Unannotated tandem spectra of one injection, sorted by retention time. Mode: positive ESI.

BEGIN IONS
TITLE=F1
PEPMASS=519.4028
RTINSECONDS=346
135.1176 29
175.0970 27
235.1646 28
236.0930 31
237.1472 32
239.1629 747
240.1669 187
264.2404 26
303.2308 165
377.2645 71
427.4068 31
437.1048 29
469.4153 33
487.4231 30
503.4062 31
505.4231 42
517.3771 84
519.4044 999
END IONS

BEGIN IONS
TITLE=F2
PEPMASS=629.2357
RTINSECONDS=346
97.0630 34
123.0418 46
283.1129 53
331.1019 999
331.8432 45
332.1065 188
333.0984 65
337.1736 43
343.1075 257
344.1045 112
346.0136 34
348.1216 36
353.1426 38
473.3056 41
571.0161 37
586.4498 45
626.4282 57
629.2309 460
END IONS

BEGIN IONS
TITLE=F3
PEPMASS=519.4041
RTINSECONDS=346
109.1040 39
116.0459 37
143.1016 34
222.0210 40
223.2460 35
231.1448 35
239.1616 999
240.1680 59
303.2313 260
304.2314 41
375.3331 36
476.9650 34
487.4207 34
500.4137 37
501.3910 38
503.4182 56
505.4194 37
519.4025 900
END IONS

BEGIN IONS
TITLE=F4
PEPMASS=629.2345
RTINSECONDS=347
209.0194 117
213.0107 111
223.0646 154
263.1319 108
281.0566 108
290.9957 102
331.1049 999
332.1088 222
343.1013 481
344.1093 179
359.1515 97
371.0970 122
371.2090 91
375.1818 105
392.3106 125
563.3601 100
589.4286 122
629.2360 993
END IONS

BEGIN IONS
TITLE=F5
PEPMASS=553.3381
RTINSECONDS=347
125.0972 95
149.1347 100
165.1317 85
208.0832 90
220.1045 100
229.1198 117
267.1196 85
273.2009 90
298.0885 100
312.2300 92
336.1612 100
502.3267 122
532.3621 85
535.4514 85
550.6283 999
551.2668 114
551.3375 148
551.6351 841
END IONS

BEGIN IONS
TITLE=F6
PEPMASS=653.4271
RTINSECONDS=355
229.0358 139
263.2007 74
276.7930 76
286.0959 76
300.1339 78
373.1834 468
374.1889 164
375.1814 189
388.2142 66
389.1881 89
391.2012 999
392.2061 364
393.1950 339
394.1873 76
561.5078 78
580.6364 71
651.4384 66
653.4352 419
END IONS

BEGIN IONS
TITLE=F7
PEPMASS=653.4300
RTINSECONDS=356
169.0311 74
171.0065 74
231.0427 75
265.0645 63
299.2658 86
325.2646 66
373.1834 290
373.3457 77
374.1791 67
374.2047 66
390.1868 67
391.1986 999
392.1038 60
392.2031 218
393.1977 101
394.1954 75
651.3727 61
651.4890 84
END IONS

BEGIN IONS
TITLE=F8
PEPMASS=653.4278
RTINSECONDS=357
179.0520 70
207.8360 72
279.1415 74
281.2542 236
371.1775 199
373.1889 632
374.1852 93
375.1823 91
388.2001 81
389.1822 76
391.2027 999
392.2059 490
393.1982 305
480.7282 81
579.3617 79
621.4188 72
651.6461 74
653.4279 475
END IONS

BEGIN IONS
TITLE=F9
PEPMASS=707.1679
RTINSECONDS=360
190.9020 72
207.1395 86
223.0654 152
227.0153 109
244.0822 82
247.8560 77
265.0220 75
297.0586 72
300.0588 75
314.7904 75
317.0137 93
356.0781 82
371.1014 93
437.3837 91
447.1209 84
630.4228 97
641.4700 75
707.1664 999
END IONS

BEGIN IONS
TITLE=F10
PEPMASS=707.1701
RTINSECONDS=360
225.0356 25
241.0991 19
285.0078 25
286.0068 32
298.0807 27
355.0691 21
356.0626 26
357.0563 30
359.0455 21
369.7913 37
371.1020 21
372.1057 62
373.1039 46
446.1195 25
460.6949 21
620.4987 21
647.4419 20
707.1704 999
END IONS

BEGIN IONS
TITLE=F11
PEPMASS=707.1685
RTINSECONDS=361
223.0680 29
287.0048 53
299.0667 55
300.0706 41
343.0226 40
355.0717 87
356.0753 56
357.0690 51
358.0658 54
359.0327 34
359.0678 32
361.0250 35
371.1007 44
373.1045 65
374.0955 31
430.1070 36
432.0866 33
707.1706 999
END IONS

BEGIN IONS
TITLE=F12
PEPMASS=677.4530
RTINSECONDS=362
82.9404 78
190.9029 100
208.8980 98
337.0969 72
346.7922 123
361.2344 245
367.1443 72
367.8651 76
369.7880 78
448.9908 74
467.0954 100
559.5210 88
633.4022 82
639.4432 129
641.4769 999
642.4698 183
643.4308 100
643.4671 90
END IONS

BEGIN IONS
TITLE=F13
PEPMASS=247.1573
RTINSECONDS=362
80.9494 156
124.0875 999
125.0899 277
148.0851 75
163.0828 37
165.1125 61
184.8906 44
189.1126 103
193.1251 42
206.1457 86
END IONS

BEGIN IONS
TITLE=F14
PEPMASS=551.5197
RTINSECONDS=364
117.0695 507
184.0673 553
240.8534 892
255.2268 707
281.3013 523
298.3462 861
299.3443 615
311.2433 553
313.2893 999
373.3027 477
402.3495 507
403.2383 600
405.7950 630
408.7815 569
446.9362 615
456.1859 646
499.4571 676
546.2508 523
END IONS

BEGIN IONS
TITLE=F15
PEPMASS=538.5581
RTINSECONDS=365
281.2970 432
282.2808 999
283.2850 198
299.3068 589
300.3088 85
310.3122 22
519.5239 57
END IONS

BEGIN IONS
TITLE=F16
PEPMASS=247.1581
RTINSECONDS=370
83.0596 71
107.9671 67
124.0864 999
125.0811 79
131.9363 85
135.9693 44
148.0922 73
189.1212 79
202.0217 75
206.1382 152
223.0073 71
237.9010 40
END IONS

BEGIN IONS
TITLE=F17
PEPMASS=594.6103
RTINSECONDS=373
217.1433 183
243.9460 124
267.0956 118
277.2223 108
280.2440 111
287.1533 98
309.3287 411
310.3083 999
311.3082 186
312.3252 111
327.3415 362
327.8699 121
333.8470 140
339.3415 101
359.3348 111
460.6886 104
504.1271 114
576.6237 114
END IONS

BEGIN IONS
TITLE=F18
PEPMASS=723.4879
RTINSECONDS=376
432.7851 22
439.2018 32
495.2607 57
551.3309 34
552.3401 24
607.3892 72
608.3931 35
663.4590 180
664.4478 51
665.4580 49
675.3018 25
685.1866 25
685.4350 999
686.4381 440
687.4406 95
END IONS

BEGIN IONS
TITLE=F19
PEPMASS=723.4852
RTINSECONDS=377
342.7733 25
495.2650 47
551.3270 67
552.3289 23
607.3901 67
608.4009 53
663.4520 196
664.4563 79
685.4343 999
686.4410 317
687.4512 52
721.6035 21
END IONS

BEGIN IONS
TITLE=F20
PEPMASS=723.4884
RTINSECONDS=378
495.2689 31
551.3340 42
553.3495 23
607.3887 70
608.3859 24
663.4516 185
664.4577 67
685.3402 24
685.4362 999
686.4417 368
687.4379 59
END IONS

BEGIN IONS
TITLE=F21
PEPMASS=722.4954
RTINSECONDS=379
383.1437 36
439.1969 27
495.2722 49
496.2716 42
551.3283 131
552.3262 34
607.3814 77
608.3846 34
663.4602 162
664.4568 130
665.4623 29
685.1670 24
685.2316 21
685.4378 999
686.4364 221
720.4984 22
END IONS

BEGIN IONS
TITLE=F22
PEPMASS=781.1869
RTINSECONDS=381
124.0866 67
223.0634 36
281.9081 37
282.0573 40
355.0703 93
356.0722 79
371.1167 75
372.1028 37
373.0950 54
430.0874 46
431.0905 51
447.1264 56
497.3422 41
528.4292 42
617.4822 38
640.4504 37
663.4487 60
781.1858 999
END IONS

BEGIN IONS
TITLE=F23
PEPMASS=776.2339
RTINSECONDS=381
139.9732 198
207.0317 250
285.0053 250
297.0879 496
299.0610 464
355.0673 999
356.0733 293
357.0752 301
359.0358 238
371.1007 892
372.1017 404
373.0901 274
426.7937 182
429.0902 357
437.1936 210
445.1218 666
446.1196 178
447.1163 214
END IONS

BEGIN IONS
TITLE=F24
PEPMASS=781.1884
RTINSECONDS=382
167.0564 33
223.0635 70
258.8278 31
281.0532 27
297.0872 36
298.0840 27
299.0630 56
355.0713 80
356.0698 105
357.0674 39
371.1032 162
372.1024 98
373.1027 73
430.0929 49
446.1313 93
447.1293 67
503.1094 41
781.1890 999
END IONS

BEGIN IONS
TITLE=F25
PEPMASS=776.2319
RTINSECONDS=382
149.0425 153
223.0633 537
281.0511 162
286.0102 144
299.0610 487
341.0241 240
355.0695 999
356.0732 386
371.1028 624
372.1050 465
373.1008 242
381.2975 132
429.0827 202
430.0845 123
445.1200 500
446.1237 135
447.1107 191
503.0974 182
END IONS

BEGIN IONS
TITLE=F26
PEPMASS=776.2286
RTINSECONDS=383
223.0623 294
225.0404 133
281.0546 173
285.0157 309
297.0854 161
342.0264 133
355.0740 429
356.0725 329
359.0231 183
361.0286 166
371.1028 999
372.1090 299
373.1026 168
429.0928 211
445.1198 326
446.1154 153
504.1195 161
519.1279 135
END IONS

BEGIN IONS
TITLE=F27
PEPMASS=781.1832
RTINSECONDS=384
124.0866 81
160.9694 46
190.9912 41
208.0376 51
223.0676 44
224.0644 70
242.8518 48
286.0281 41
297.0829 71
356.0732 164
357.0877 54
371.0992 106
372.1035 61
373.1019 51
429.0921 53
430.0998 90
735.4079 43
781.1880 999
END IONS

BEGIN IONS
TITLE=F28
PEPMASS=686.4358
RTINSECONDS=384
175.0347 24
196.8553 25
213.0066 23
231.8737 23
292.9379 25
304.9821 23
316.1842 30
328.8263 23
329.2420 20
402.7242 20
434.0958 25
461.9373 21
470.7494 23
475.8456 25
578.0090 21
669.5441 34
677.8965 23
686.4377 999
END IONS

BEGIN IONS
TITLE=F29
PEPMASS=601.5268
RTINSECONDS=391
158.9600 91
184.9979 139
191.0260 81
197.0105 81
208.8776 86
229.0030 86
239.2482 98
265.0199 81
267.8836 88
268.9101 121
319.2297 81
335.0908 81
335.8383 81
446.9612 111
485.3747 81
540.9710 98
549.7571 81
601.5331 999
END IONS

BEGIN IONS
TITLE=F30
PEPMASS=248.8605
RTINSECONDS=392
80.9429 144
83.0578 126
107.9694 70
124.0865 999
125.0890 150
165.1115 89
174.1069 144
189.1618 58
209.9854 113
247.1681 61
END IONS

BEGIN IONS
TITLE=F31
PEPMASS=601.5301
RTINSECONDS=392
80.9460 193
90.9735 108
190.8988 88
244.8508 111
258.8374 157
265.0803 111
286.8376 104
302.3149 127
303.8035 91
388.9972 121
484.7986 111
559.5085 91
561.3322 91
567.4073 124
577.1674 108
581.0226 98
581.3373 124
601.5284 999
END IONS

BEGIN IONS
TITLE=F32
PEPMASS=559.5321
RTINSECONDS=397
80.9493 703
90.9732 685
171.0205 833
184.8891 777
204.0630 592
206.8980 629
209.0803 722
259.9821 999
276.8067 573
284.8588 518
305.1234 500
311.0080 611
385.8219 573
398.9331 611
437.1892 629
497.3849 592
501.3128 648
533.8673 573
END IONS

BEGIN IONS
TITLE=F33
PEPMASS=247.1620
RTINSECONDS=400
80.9477 117
107.9615 34
124.0860 999
125.0756 22
125.0903 26
129.9445 31
138.9807 36
179.9495 52
190.9008 28
204.9297 39
206.1381 37
231.1499 40
232.8667 21
END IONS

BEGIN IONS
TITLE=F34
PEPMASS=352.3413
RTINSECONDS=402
75.0248 76
87.0600 107
99.0614 63
105.0711 83
111.1140 91
115.0921 74
148.9819 83
180.0049 65
203.1802 120
209.1136 60
227.2232 65
237.0325 80
275.9880 67
309.3132 80
327.3122 78
329.3246 999
330.3282 150
352.3457 355
END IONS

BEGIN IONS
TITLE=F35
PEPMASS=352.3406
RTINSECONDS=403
75.0242 309
80.9456 83
95.0342 98
101.0784 85
111.1140 78
125.9724 112
126.1329 118
139.1526 85
141.1662 94
171.1540 80
230.1436 101
259.2487 89
309.2886 83
311.3182 161
324.0841 78
329.3257 999
330.3269 340
352.3369 183
END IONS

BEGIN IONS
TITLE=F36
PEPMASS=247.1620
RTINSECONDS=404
80.9469 130
124.0862 999
125.0911 122
126.0863 59
129.9395 41
165.1144 142
182.9505 39
195.8702 45
212.8896 67
213.1402 63
217.8853 73
221.9121 91
232.8514 55
END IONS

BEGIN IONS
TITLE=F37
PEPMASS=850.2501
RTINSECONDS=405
223.0587 241
239.1011 177
281.0485 250
299.0632 134
355.0723 863
356.0703 531
357.0725 204
358.0770 152
359.0314 225
371.1027 999
372.1047 227
373.0905 145
445.1159 286
446.1220 561
447.1189 175
505.1145 134
520.1475 159
815.2142 195
END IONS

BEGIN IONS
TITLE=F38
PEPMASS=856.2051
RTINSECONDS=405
87.8643 68
221.0994 68
258.9113 76
283.0452 68
287.0176 78
354.2823 83
357.0672 103
371.0984 190
372.1089 105
373.1025 113
415.0469 67
429.0592 89
431.0704 92
447.1086 94
552.9592 67
577.1461 85
853.9284 72
856.2054 999
END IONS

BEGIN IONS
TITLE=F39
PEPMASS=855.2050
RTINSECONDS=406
150.0445 57
223.0594 132
266.9986 74
281.0551 75
285.0159 69
299.0739 67
355.0682 197
356.0678 209
357.0680 104
371.1018 180
372.0982 123
373.0967 136
374.0834 66
430.0872 111
446.1217 145
448.1254 99
852.2604 61
855.2044 999
END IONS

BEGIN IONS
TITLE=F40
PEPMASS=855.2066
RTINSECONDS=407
267.0014 70
299.0847 51
355.0722 244
356.0775 66
357.0697 110
363.0314 82
371.1120 146
372.1010 219
373.0965 69
374.0965 61
428.6846 54
429.0882 80
437.7502 76
445.1253 170
473.4464 53
661.1528 60
851.5428 54
855.2098 999
END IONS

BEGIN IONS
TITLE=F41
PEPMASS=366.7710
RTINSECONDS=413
80.9463 999
82.9431 194
90.9742 115
107.9670 59
151.1497 45
158.9645 57
191.0306 60
195.9732 51
196.8619 79
198.8652 74
206.8950 88
208.8934 123
216.9201 76
250.8687 49
279.8860 49
365.1009 58
365.1407 243
365.1865 100
END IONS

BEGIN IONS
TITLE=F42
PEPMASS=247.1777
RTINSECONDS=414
80.9472 92
107.9653 26
118.9579 29
124.0867 999
125.0902 187
148.0831 66
165.1140 71
187.0955 40
187.9932 30
189.1102 20
215.9088 33
231.1472 36
235.9028 20
END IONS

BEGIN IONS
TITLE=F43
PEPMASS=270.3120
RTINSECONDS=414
80.9488 999
130.0927 857
132.9837 771
157.0376 885
186.2227 828
END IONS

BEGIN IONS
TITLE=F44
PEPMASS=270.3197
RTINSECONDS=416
82.9458 70
156.9988 100
186.2256 67
213.1131 57
228.0501 85
231.0592 92
254.2471 82
265.9742 75
270.3160 999
END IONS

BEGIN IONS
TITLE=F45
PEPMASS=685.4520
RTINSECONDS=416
80.9441 877
182.8922 714
216.9373 897
274.8957 836
285.8216 591
286.9768 611
324.1303 652
327.8305 673
340.7816 652
399.2022 591
414.8925 877
460.7710 673
467.8484 632
501.9849 673
513.2873 652
518.9955 550
604.9563 611
683.4415 999
END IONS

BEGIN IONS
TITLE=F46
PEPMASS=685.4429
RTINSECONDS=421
107.9669 67
165.9274 49
184.1364 49
207.1034 62
213.0199 62
233.0373 49
253.0146 50
256.8201 47
274.8792 47
284.8099 50
286.0931 65
331.1190 47
374.1716 49
420.8824 50
482.8892 52
507.2389 59
563.5048 56
685.4370 999
END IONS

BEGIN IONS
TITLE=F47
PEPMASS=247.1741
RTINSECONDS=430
80.9464 46
107.0583 35
107.9644 44
124.0174 33
124.0869 999
125.0853 126
148.0900 65
149.0935 55
165.1095 49
166.1116 67
187.9780 49
189.1141 79
206.1195 70
207.1422 49
225.0014 38
240.8719 38
END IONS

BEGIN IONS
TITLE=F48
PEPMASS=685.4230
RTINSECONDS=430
101.0699 615
140.9023 653
165.9310 865
223.0891 787
225.0397 999
236.0871 672
256.8249 884
266.8428 653
268.9953 653
277.1745 711
340.9969 634
341.0225 711
362.0299 787
476.8076 692
515.9352 711
569.3798 653
625.5582 672
683.5385 807
END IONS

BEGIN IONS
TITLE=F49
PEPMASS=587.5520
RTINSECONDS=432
80.9463 130
175.0364 95
188.0043 109
230.0379 100
285.1119 106
299.1394 117
308.8137 98
351.1714 92
356.9852 87
371.2484 100
407.9547 90
416.0315 87
419.0032 92
422.8872 128
432.7554 117
558.0207 174
585.2270 92
587.5519 999
END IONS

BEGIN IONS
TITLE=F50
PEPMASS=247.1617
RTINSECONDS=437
80.9503 32
107.0587 42
107.9684 42
120.9692 29
124.0485 30
124.0871 999
125.0924 117
148.0840 65
165.1095 60
166.1158 28
206.1406 55
217.8904 21
230.1438 22
247.1613 101
END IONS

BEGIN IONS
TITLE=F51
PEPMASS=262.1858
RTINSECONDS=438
82.9416 617
135.0043 999
149.0571 425
165.1129 829
173.7858 553
220.8688 425
END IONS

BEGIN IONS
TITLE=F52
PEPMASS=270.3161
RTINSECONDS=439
184.9870 152
186.2282 50
230.1430 72
254.2522 83
268.1569 94
270.3192 999
END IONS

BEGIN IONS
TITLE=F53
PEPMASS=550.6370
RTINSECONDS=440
107.9665 71
135.0020 53
142.9415 120
184.8923 96
197.0815 62
222.8252 53
261.8334 60
265.0181 96
293.8627 63
298.3464 98
299.3389 98
313.9462 51
318.9733 47
335.1068 54
372.7455 60
417.2091 49
548.4222 65
550.6314 999
END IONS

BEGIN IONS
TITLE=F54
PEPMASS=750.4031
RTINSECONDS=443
123.9383 90
135.0109 151
191.0580 93
226.9550 122
249.8631 106
273.0771 117
331.1566 151
352.9113 125
453.8363 98
515.7591 96
623.8260 117
637.2873 98
680.2835 112
695.3742 165
709.3812 999
710.3876 465
711.3853 523
712.3829 316
END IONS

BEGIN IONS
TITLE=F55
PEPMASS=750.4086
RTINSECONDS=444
163.1162 101
216.9209 177
226.9500 245
258.9361 113
265.1938 113
304.9870 118
352.9043 142
353.2736 103
353.9244 91
392.7821 86
548.8152 103
693.3434 221
695.3486 137
696.3640 123
709.3842 999
710.3676 380
711.3750 464
712.3841 231
END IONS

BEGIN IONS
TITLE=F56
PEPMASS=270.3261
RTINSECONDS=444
111.1174 466
186.2243 999
268.2776 600
END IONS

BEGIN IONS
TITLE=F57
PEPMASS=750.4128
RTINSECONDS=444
226.9523 163
266.8549 98
283.0704 98
284.9126 114
288.9487 96
355.2191 111
387.2040 150
420.7802 106
431.1088 96
461.9294 96
478.8470 109
693.3601 137
695.3530 264
709.3823 999
710.3805 336
710.4216 158
711.3853 952
712.3774 254
END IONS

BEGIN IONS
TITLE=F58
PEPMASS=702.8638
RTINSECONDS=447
90.9729 76
140.0677 69
145.1040 67
158.9663 212
200.9572 91
218.9188 67
223.9247 82
226.9513 999
292.9590 61
362.9247 303
430.9119 407
432.9171 97
432.9686 61
566.8566 60
568.8957 60
568.9437 54
619.6716 61
700.6423 74
END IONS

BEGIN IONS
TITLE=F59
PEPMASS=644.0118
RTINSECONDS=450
149.9459 61
257.1195 63
329.9012 93
335.9127 105
343.1439 61
390.8344 86
394.7927 84
441.7503 86
493.7592 63
543.6666 112
547.7449 82
555.7346 61
570.7289 61
589.8084 103
591.7604 112
594.7559 98
600.9361 63
644.0063 999
END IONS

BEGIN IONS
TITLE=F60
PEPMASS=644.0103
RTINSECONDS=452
248.8737 138
250.9427 62
256.8793 101
308.7380 34
315.8025 45
361.7836 54
493.5704 52
504.6855 56
556.7369 64
569.4835 75
574.6954 97
583.1323 69
589.7435 54
620.7704 45
622.6407 86
623.7153 56
644.0096 999
END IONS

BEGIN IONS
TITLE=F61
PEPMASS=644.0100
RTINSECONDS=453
174.8982 93
216.1271 109
229.9240 93
279.9364 84
282.8853 106
349.3302 112
351.8734 122
387.2672 103
456.7234 90
492.1725 84
492.8043 119
505.2553 106
559.7365 116
561.7144 132
564.7561 138
565.1990 145
567.9599 90
644.0111 999
END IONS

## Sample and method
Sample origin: Homo sapiens
Mass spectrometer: maXis
Preparation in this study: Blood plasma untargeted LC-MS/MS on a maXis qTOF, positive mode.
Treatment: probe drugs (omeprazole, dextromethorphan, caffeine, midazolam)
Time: 240 min after dosing
Method: LC-MS/MS positive mode maXis
Clinical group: after antibiotics
Material: blood plasma
Dataset: INN - Drug Metabolism Blood
